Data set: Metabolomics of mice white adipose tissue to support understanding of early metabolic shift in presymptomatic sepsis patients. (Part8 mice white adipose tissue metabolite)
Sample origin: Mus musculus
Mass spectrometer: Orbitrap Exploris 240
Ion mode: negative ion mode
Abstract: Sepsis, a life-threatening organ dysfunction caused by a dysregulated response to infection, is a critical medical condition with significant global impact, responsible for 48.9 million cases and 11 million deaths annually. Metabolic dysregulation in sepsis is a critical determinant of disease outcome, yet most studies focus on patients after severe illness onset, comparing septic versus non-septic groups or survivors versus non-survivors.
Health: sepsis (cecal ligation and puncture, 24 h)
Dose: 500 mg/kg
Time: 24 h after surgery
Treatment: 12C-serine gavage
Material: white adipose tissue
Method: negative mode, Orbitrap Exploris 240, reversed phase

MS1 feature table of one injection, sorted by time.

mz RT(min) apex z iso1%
237.931 7.52 2.6e4 - -
168.103 7.53 6.6e4 - -
610.733 7.53 2.6e4 - -
185.118 7.55 5.6e4 - -
188.951 7.56 9.2e4 - -
144.962 7.56 6.8e4 - -
190.949 7.56 6.4e4 - -
294.065 7.56 5.9e4 - -
417.213 7.57 5.4e4 - -
102.934 7.57 5.4e4 - -
514.893 7.57 2.6e4 - -
129.976 7.58 1.0e5 - -
384.861 7.58 8.3e4 - -
152.035 7.59 1.0e5 - -
386.859 7.59 3.2e4 - -
536.084 7.60 5.6e4 - -
200.859 7.60 4.4e4 - -
183.856 7.60 4.2e4 - -
147.947 7.60 3.8e4 - -
174.926 7.60 3.8e4 - -
679.705 7.61 3.0e4 - -
417.849 7.61 2.7e4 - -
532.789 7.63 3.0e4 - -
160.976 7.63 2.9e4 - -
156.895 7.64 2.7e4 - -
221.082 7.65 6.1e4 - -
327.906 7.65 3.1e4 - -
316.875 7.66 8.1e4 - -
147.942 7.66 3.6e4 - -
179.903 7.66 3.2e4 - -
439.837 7.67 2.9e4 - -
431.229 7.68 1.2e5 - -
219.951 7.68 6.8e4 - -
507.876 7.68 3.3e4 - -
131.944 7.69 3.5e4 - -
141.936 7.69 3.2e4 - -
598.780 7.69 2.9e4 - -
609.812 7.69 2.8e4 - -
119.033 7.69 2.6e4 - -
329.085 7.70 7.6e4 - -
166.994 7.70 2.8e4 - -
297.925 7.71 4.5e4 - -
399.995 7.71 3.4e4 - -
173.118 7.72 4.7e4 - -
130.875 7.72 3.2e4 - -
199.134 7.73 1.0e5 - -
433.104 7.73 7.9e4 - -
423.075 7.73 7.8e4 - -
405.943 7.73 4.8e4 - -
297.047 7.75 8.6e4 - -
329.233 7.75 8.1e4 - -
610.810 7.75 5.5e4 - -
147.939 7.75 4.1e4 - -
321.872 7.75 3.2e4 - -
214.926 7.75 3.2e4 - -
189.940 7.76 3.6e4 - -
511.826 7.76 3.1e4 - -
171.879 7.76 3.1e4 - -
165.844 7.76 2.8e4 - -
100.953 7.76 2.7e4 - -
416.207 7.77 1.0e5 - -
265.148 7.77 3.4e4 - -
187.889 7.77 2.9e4 - -
464.880 7.77 2.9e4 - -
253.145 7.79 8.6e4 - -
171.947 7.79 3.6e4 - -
538.826 7.79 3.0e4 - -
83.931 7.79 2.9e4 - -
860.677 7.80 3.7e4 - -
344.864 7.80 3.1e4 - -
219.950 7.81 7.5e4 - -
193.087 7.81 6.4e4 - -
362.941 7.81 5.3e4 - -
342.825 7.81 3.3e4 - -
158.939 7.81 3.3e4 - -
598.779 7.81 3.0e4 - -
611.717 7.81 2.6e4 - -
508.874 7.82 3.4e4 - -
221.940 7.82 2.9e4 - -
488.808 7.82 2.7e4 - -
355.029 7.83 9.3e4 - -
427.989 7.83 8.9e4 - -
363.924 7.83 8.1e4 - -
130.984 7.83 3.7e4 - -
312.172 7.83 3.6e4 - -
494.815 7.83 3.4e4 - -
679.705 7.83 3.3e4 - -
355.849 7.83 3.0e4 - -
495.791 7.83 2.8e4 - -
102.934 7.84 8.0e4 - -
309.857 7.84 3.8e4 - -
203.074 7.84 3.4e4 - -
402.851 7.84 3.3e4 - -
256.921 7.84 3.2e4 - -
265.148 7.84 3.0e4 - -
121.923 7.84 3.0e4 - -
142.929 7.84 2.8e4 - -
462.805 7.85 9.9e4 - -
181.907 7.85 3.0e4 - -
338.873 7.85 2.8e4 - -
347.841 7.85 2.7e4 - -
146.884 7.85 2.6e4 - -
229.145 7.87 1.0e5 - -
624.755 7.87 4.9e4 - -
426.829 7.87 4.4e4 - -
539.825 7.87 3.8e4 - -
411.881 7.88 5.9e4 - -
446.161 7.88 4.6e4 - -
214.880 7.88 4.0e4 - -
793.691 7.88 3.7e4 - -
241.914 7.88 2.8e4 - -
130.940 7.88 2.6e4 - -
316.948 7.89 9.8e4 - -
754.740 7.89 6.3e4 - -
556.764 7.89 5.4e4 - -
593.796 7.89 5.1e4 - -
393.894 7.89 5.0e4 - -
678.797 7.89 3.7e4 - -
414.851 7.89 3.7e4 - -
314.848 7.89 3.7e4 - -
530.867 7.90 6.0e4 - -
176.949 7.90 3.4e4 - -
223.951 7.90 2.8e4 - -
407.879 7.90 2.7e4 - -
475.780 7.90 2.7e4 - -
437.241 7.91 9.4e4 - -
315.181 7.91 8.9e4 - -
660.824 7.91 4.0e4 - -
131.944 7.91 3.3e4 - -
305.910 7.91 2.9e4 - -
758.681 7.91 2.7e4 - -
223.901 7.92 9.2e4 - -
398.887 7.92 3.6e4 - -
121.923 7.92 3.3e4 - -
93.909 7.93 4.7e4 - -
114.949 7.93 2.7e4 - -
87.925 7.93 2.6e4 - -
792.690 7.94 1.0e5 - -
744.784 7.94 6.1e4 - -
619.767 7.94 5.6e4 - -
341.179 7.94 4.1e4 - -
538.826 7.94 3.9e4 - -
474.192 7.94 3.4e4 - -
158.893 7.94 3.1e4 - -
240.855 7.94 2.9e4 - -
166.994 7.94 2.8e4 - -
481.793 7.95 3.5e4 - -
347.841 7.95 3.2e4 - -
266.896 7.95 3.1e4 - -
591.763 7.95 3.0e4 - -
573.789 7.95 2.9e4 - -
394.817 7.96 4.0e4 - -
452.923 7.96 3.9e4 - -
186.934 7.96 3.4e4 - -
214.926 7.96 3.3e4 - -
532.789 7.96 3.1e4 - -
256.921 7.96 3.1e4 - -
410.865 7.96 2.6e4 - -
418.041 7.97 1.0e5 - -
239.067 7.97 1.0e5 - -
223.134 7.97 9.5e4 - -
430.067 7.97 7.4e4 - -
211.134 7.97 6.1e4 - -
325.907 7.97 4.3e4 - -
330.899 7.97 3.9e4 - -
380.922 7.97 3.7e4 - -
392.894 7.97 3.3e4 - -
612.806 7.97 3.3e4 - -
475.836 7.97 3.1e4 - -
180.067 7.99 7.7e4 - -
534.781 7.99 5.7e4 - -
191.932 7.99 5.0e4 - -
158.939 7.99 4.1e4 - -
320.834 7.99 3.3e4 - -
468.816 7.99 3.3e4 - -
141.868 7.99 3.3e4 - -
174.926 7.99 2.8e4 - -
292.883 7.99 2.6e4 - -
223.901 8.00 8.8e4 - -
102.934 8.00 6.8e4 - -
190.933 8.00 5.4e4 - -
222.901 8.00 5.1e4 - -
358.841 8.00 4.4e4 - -
188.888 8.00 3.8e4 - -
766.695 8.00 3.5e4 - -
130.875 8.00 2.6e4 - -
435.206 8.01 9.6e4 - -
523.775 8.01 5.1e4 - -
488.808 8.01 3.2e4 - -
312.172 8.01 3.2e4 - -
240.855 8.01 3.2e4 - -
621.767 8.01 2.7e4 - -
195.139 8.02 8.4e4 - -
386.859 8.02 2.6e4 - -
219.950 8.03 7.9e4 - -
248.922 8.03 3.6e4 - -
127.942 8.03 3.6e4 - -
330.827 8.03 3.3e4 - -
483.792 8.03 3.2e4 - -
136.906 8.03 2.7e4 - -
